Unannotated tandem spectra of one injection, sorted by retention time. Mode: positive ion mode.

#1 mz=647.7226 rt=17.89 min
(441.2457,100) / (591.3442,53) / (385.1996,39) / (442.2642,25) / (592.3363,23) / (347.1449,19) / (329.1716,18) / (235.0125,9) / (291.0778,9) / (535.2665,8) / (386.1754,6) / (593.2991,5) / (443.1876,5) / (403.2220,5) / (348.1070,5) / (423.1276,4) / (367.1173,4) / (311.1155,3)

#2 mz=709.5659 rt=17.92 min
(693.2800,100) / (695.2874,48) / (694.3215,34) / (653.2743,14) / (663.3624,10) / (655.2469,8) / (654.2338,7) / (619.2048,6) / (664.4017,5) / (447.1018,5) / (707.4958,4) / (571.1176,4)

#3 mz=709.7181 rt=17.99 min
(693.2830,100) / (695.2625,44) / (694.2770,43) / (653.2299,18) / (655.2164,9) / (654.2708,7) / (664.3466,7) / (631.3608,6) / (619.3133,4) / (663.5081,4) / (663.0950,4) / (637.2092,4) / (447.0056,3) / (679.9911,3) / (595.5218,3) / (617.2095,3)

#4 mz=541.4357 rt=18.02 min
(443.1256,100) / (523.2184,88) / (426.4943,86) / (534.6490,74) / (395.6783,69) / (525.4283,50) / (463.2654,46) / (339.8341,40) / (151.1157,40) / (485.3032,37) / (522.1172,37) / (284.2928,36) / (523.8401,35) / (460.7721,35) / (327.2155,35) / (500.8999,35) / (492.4594,33) / (454.0843,33) / (435.3657,28) / (533.2716,24) / (397.2716,23) / (495.5530,23)

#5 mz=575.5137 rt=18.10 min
(557.2128,100) / (234.1469,92) / (513.2429,87) / (413.3655,86) / (263.2732,79) / (251.1781,79) / (553.3030,70) / (545.6802,68) / (533.3688,65) / (425.3967,64) / (439.2406,64) / (327.1158,59) / (273.1776,58) / (221.0220,55) / (461.3967,53) / (332.1475,53) / (535.2474,49) / (317.1156,48) / (536.1469,46) / (558.5217,45) / (340.2532,45) / (518.4591,44)

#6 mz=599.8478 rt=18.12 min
(547.0845,100) / (579.7623,82) / (472.1781,72) / (558.2723,61) / (581.1296,59) / (317.1475,59) / (344.2405,56) / (499.1401,53) / (553.1787,53) / (527.4286,52) / (436.2718,45) / (463.7092,44) / (172.9590,43) / (415.3664,42) / (583.8032,42) / (562.5220,41) / (345.2091,39) / (581.5569,38) / (414.2716,36) / (265.1783,35) / (500.6780,35) / (582.3363,34)

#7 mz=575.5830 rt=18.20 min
(335.3773,100) / (513.0943,91) / (343.7427,75) / (457.2101,71) / (458.1648,71) / (477.0929,64) / (461.2292,61) / (522.0846,56) / (270.1299,55) / (437.1482,54) / (556.1155,54) / (393.1781,53) / (517.2140,49) / (500.6992,47) / (543.3969,47) / (566.0615,47) / (455.2093,46) / (549.8975,46) / (555.3195,45) / (313.3035,41) / (527.8342,40) / (516.9916,34)

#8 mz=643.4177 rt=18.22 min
(430.8969,100) / (583.8776,90) / (486.2405,80) / (478.5858,79) / (562.9611,79) / (445.3062,72) / (489.0220,70) / (577.6793,67) / (545.2405,64) / (598.3047,58) / (543.2364,56) / (614.9601,54) / (613.7094,51) / (500.2723,49) / (600.1222,46) / (507.8034,46) / (639.9629,46) / (543.7419,41) / (562.5881,41) / (562.3970,38) / (339.9918,37) / (639.1468,36)

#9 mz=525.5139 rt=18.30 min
(445.2684,100) / (502.0218,31) / (312.0994,29) / (462.9908,19) / (383.0367,18) / (463.9905,15) / (454.0217,15) / (436.1471,14) / (419.2094,14) / (490.5535,13) / (446.1634,13) / (405.9281,11) / (327.0850,10) / (515.1780,10) / (491.8972,9) / (494.0846,9) / (508.4593,9) / (391.9593,7) / (447.1487,7) / (251.0312,6) / (453.1466,6) / (335.3661,6)

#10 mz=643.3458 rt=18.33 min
(578.9593,100) / (527.0963,91) / (537.1808,70) / (562.3838,64) / (625.2719,63) / (519.0546,56) / (620.7742,52) / (622.7650,47) / (542.6387,46) / (315.1781,40) / (616.8969,40) / (255.1156,37) / (597.8342,34) / (440.1154,32) / (326.1002,30) / (623.4071,30) / (604.6166,29) / (212.0217,28) / (600.7096,28) / (197.1158,26) / (455.8655,26) / (548.6512,25)

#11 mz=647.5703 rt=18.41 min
(441.2272,100) / (442.2959,54) / (591.2955,41) / (385.1999,40) / (527.3367,30) / (329.1138,24) / (629.3981,23) / (605.3485,21) / (536.2460,20) / (592.2532,20) / (479.3296,17) / (559.3311,14) / (234.9265,13) / (432.8162,12) / (443.3342,12) / (593.4094,12) / (570.9543,11) / (548.4457,11) / (612.2125,11) / (584.1470,11) / (606.7722,11) / (556.5841,11)

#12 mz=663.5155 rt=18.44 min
(543.3041,100) / (551.0955,68) / (607.3534,41) / (495.1967,24) / (623.9924,17) / (551.3365,16) / (323.7094,16) / (549.3342,14) / (550.8091,13) / (608.5111,11) / (552.3368,11) / (552.1293,11) / (496.1454,9) / (544.5034,9) / (650.1167,9) / (619.2941,9) / (621.6251,9) / (620.0222,8) / (566.2720,8) / (651.3555,7) / (647.5248,7) / (608.3066,7)

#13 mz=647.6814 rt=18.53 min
(441.2190,100) / (385.2596,64) / (591.4716,51) / (629.2828,51) / (442.2092,41) / (592.2349,38) / (528.3122,38) / (611.9755,32) / (347.1069,26) / (329.0798,26) / (527.3598,25) / (442.8344,23) / (345.3657,18) / (511.8971,17) / (367.0530,17) / (620.4287,15) / (557.2406,15) / (584.9009,15) / (550.0859,14) / (437.2091,13) / (634.5531,13) / (622.7721,13)

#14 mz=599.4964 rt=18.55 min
(562.4911,100) / (518.2135,82) / (524.8351,82) / (405.2405,75) / (555.5159,68) / (417.1470,65) / (434.8040,65) / (518.3922,64) / (580.1780,57) / (554.1723,53) / (498.1160,50) / (525.7720,48) / (467.1467,45) / (553.0842,43) / (377.8973,41) / (551.8969,37) / (373.0530,35) / (564.9594,35) / (508.9590,35) / (554.9379,35) / (585.8030,33) / (518.9283,33)

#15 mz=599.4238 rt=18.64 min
(580.9398,100) / (493.1155,85) / (584.9951,85) / (572.5221,68) / (577.0846,64) / (578.1811,62) / (555.3536,55) / (519.1181,53) / (541.2406,51) / (543.1780,49) / (439.1161,45) / (573.4243,42) / (596.8367,40) / (538.9280,39) / (590.7720,39) / (583.3669,38) / (327.2094,36) / (361.2093,35) / (537.8658,35) / (524.8967,35) / (579.9613,31) / (563.0223,30)

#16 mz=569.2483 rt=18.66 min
(489.2306,100) / (549.1914,34) / (350.2097,26) / (445.2573,24) / (490.1113,22) / (521.9049,18) / (522.7117,16) / (472.2585,16) / (508.8031,15) / (337.1868,14) / (513.1855,14) / (444.7408,13) / (561.3972,13) / (522.3070,13) / (546.0222,13) / (469.8341,12) / (524.6155,11) / (495.0845,11) / (506.3341,11) / (350.9922,10) / (425.1790,9) / (478.4595,9)

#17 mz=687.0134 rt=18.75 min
(413.0844,100) / (662.4926,80) / (632.0853,78) / (657.2095,77) / (659.1489,76) / (635.9279,75) / (626.7909,69) / (669.0549,68) / (613.4484,64) / (605.3259,63) / (371.0219,63) / (682.8046,61) / (410.3343,58) / (467.0844,58) / (595.0334,56) / (608.1470,53) / (667.2405,52) / (484.2408,51) / (639.3972,49) / (668.6397,49) / (668.3636,48) / (597.3244,48)

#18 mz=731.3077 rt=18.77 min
(545.2095,100) / (686.2781,63) / (639.9595,58) / (649.2830,57) / (689.8537,47) / (722.8252,44) / (557.2720,33) / (685.9595,32) / (687.3514,31) / (597.2408,31) / (594.5551,30) / (615.7723,30) / (689.2219,27) / (711.6857,27) / (665.6157,26) / (566.2721,25) / (729.1993,24) / (632.8165,23) / (649.4257,22) / (273.2406,21) / (289.8027,20) / (625.3688,20)

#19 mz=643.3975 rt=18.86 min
(611.4636,100) / (438.3349,84) / (445.9598,73) / (473.4924,69) / (314.1780,67) / (544.0220,66) / (624.9146,62) / (504.3968,60) / (472.3673,58) / (564.9614,56) / (606.2096,54) / (600.1780,51) / (524.9309,50) / (553.1156,47) / (625.1862,45) / (601.1794,44) / (597.7007,44) / (596.7407,44) / (617.7739,43) / (511.1469,40) / (629.2096,39) / (568.1478,38)

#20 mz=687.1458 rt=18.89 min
(665.9915,100) / (687.1554,90) / (597.9771,43) / (678.9593,40) / (638.9301,33) / (329.1469,28) / (596.9918,27) / (619.2407,27) / (447.1162,27) / (561.9599,26) / (645.1471,24) / (244.0845,23) / (600.8343,22) / (617.8046,22) / (641.1465,20) / (361.7423,20) / (588.1473,20) / (594.7411,19) / (626.1158,19) / (669.5218,18) / (668.3140,18) / (486.4903,17)

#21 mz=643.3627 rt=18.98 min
(593.9908,100) / (581.2753,91) / (424.1479,72) / (602.0852,71) / (620.3030,67) / (528.1784,59) / (602.7186,55) / (542.7108,52) / (386.1463,51) / (599.1187,50) / (625.7438,47) / (625.9100,46) / (489.3674,46) / (617.3047,45) / (317.7721,43) / (584.6782,42) / (455.2089,41) / (623.9926,39) / (354.2247,35) / (640.8654,34) / (587.2406,32) / (544.6788,30)

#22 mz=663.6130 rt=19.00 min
(607.2458,100) / (551.2038,84) / (552.2588,61) / (496.1406,40) / (549.1235,29) / (588.8658,24) / (642.1801,20) / (608.1894,19) / (610.4907,16) / (336.1696,15) / (337.1793,14) / (543.2537,14) / (491.9604,14) / (572.2414,13) / (571.7719,13) / (617.6780,13) / (608.3698,13) / (608.9592,12) / (463.1072,12) / (495.3369,11) / (617.9938,11) / (512.3344,11)

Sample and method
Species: Fungi
Instrument: amaZon X
Preparation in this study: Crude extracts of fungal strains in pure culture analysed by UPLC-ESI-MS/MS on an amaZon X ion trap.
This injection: setting: root endosphere isolate; material: crude extract of pure fungal culture; method: UPLC-ESI-MS/MS, amaZon X
Data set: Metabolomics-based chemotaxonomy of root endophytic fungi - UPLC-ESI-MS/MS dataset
